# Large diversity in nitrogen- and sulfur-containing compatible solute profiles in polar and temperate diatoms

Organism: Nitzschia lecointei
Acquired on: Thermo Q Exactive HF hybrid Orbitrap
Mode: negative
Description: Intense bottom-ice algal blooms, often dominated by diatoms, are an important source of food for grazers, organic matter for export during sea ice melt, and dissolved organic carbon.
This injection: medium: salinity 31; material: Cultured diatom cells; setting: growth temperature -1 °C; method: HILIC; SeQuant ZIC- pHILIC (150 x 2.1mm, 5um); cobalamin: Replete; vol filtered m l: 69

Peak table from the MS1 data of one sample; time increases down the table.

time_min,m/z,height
14.66,177.077,3.4e5
14.66,121.040,3.2e5
14.66,137.035,2.8e5
14.66,172.062,2.6e5
14.66,202.073,2.6e5
14.66,116.024,2.4e5
14.66,93.008,2.4e5
14.66,190.073,2.2e5
14.66,161.046,2.0e5
14.66,135.055,1.8e5
14.66,201.078,1.5e5
14.66,164.082,1.3e5
14.66,191.093,1.2e5
14.68,61.115,3.9e5
14.68,186.078,3.8e5
14.68,72.008,1.5e5
14.69,82.040,6.7e5
14.69,86.024,4.6e5
14.69,108.019,4.0e5
14.69,96.055,2.4e5
14.69,140.046,2.3e5
14.69,125.035,2.2e5
14.69,152.046,1.9e5
14.69,114.935,1.7e5
14.69,113.035,1.4e5
14.69,165.077,1.4e5
14.69,114.055,1.2e5
14.69,80.011,1.1e5
14.73,100.039,9.0e4
14.74,60.957,3.3e5
14.76,131.035,6.8e5
14.76,275.089,1.1e5
14.78,136.939,4.3e5
14.78,172.957,1.6e5
14.78,161.082,1.3e5
14.79,61.027,3.0e5
14.81,132.983,2.1e5
14.81,172.976,1.6e5
14.82,213.074,1.8e5
14.82,85.028,8.5e4
14.84,141.000,1.4e5
14.86,61.115,5.2e5
14.86,101.060,1.0e5
14.87,60.869,5.2e5
14.90,112.998,1.4e5
14.92,61.017,3.5e5
14.92,97.958,8.4e4
14.94,82.040,6.9e5
14.94,120.056,6.7e5
14.94,131.035,6.7e5
14.94,81.045,6.1e5
14.94,159.067,6.0e5
14.94,122.035,5.5e5
14.94,133.051,5.4e5
14.94,110.035,5.1e5
14.94,124.051,5.1e5
14.94,111.055,4.7e5
14.94,95.024,4.5e5
14.94,107.024,4.0e5
14.94,186.078,3.9e5
14.94,138.066,3.6e5
14.94,149.046,3.6e5
14.94,99.019,3.2e5
14.94,121.040,3.0e5
14.94,111.019,2.7e5
14.94,134.071,2.6e5
14.94,173.046,1.8e5
14.94,210.078,1.7e5
14.94,96.056,1.5e5
14.94,114.935,1.5e5
14.94,165.077,1.1e5
14.94,100.039,1.1e5
14.95,118.040,5.1e5
14.95,198.078,3.0e5
14.95,190.073,2.0e5
14.95,84.008,1.2e5
14.95,201.078,1.2e5
14.95,275.089,9.5e4
14.98,96.976,1.5e5
15.00,123.901,1.2e5
15.02,133.013,9.6e4
15.02,148.952,8.9e4
15.03,156.942,1.6e5
15.03,115.039,1.2e5
15.03,87.044,1.1e5
15.05,60.979,2.9e5
15.05,176.932,2.2e5
15.05,246.930,1.2e5
15.06,194.905,3.2e5
15.06,114.935,1.5e5
15.06,135.055,1.2e5
15.10,158.934,1.7e5
15.11,61.017,5.2e5
15.11,117.928,1.9e5
15.13,134.035,6.7e5
15.13,157.051,5.3e5
15.13,61.017,4.1e5
15.13,108.019,4.0e5
15.13,93.008,3.4e5
15.13,177.078,2.6e5
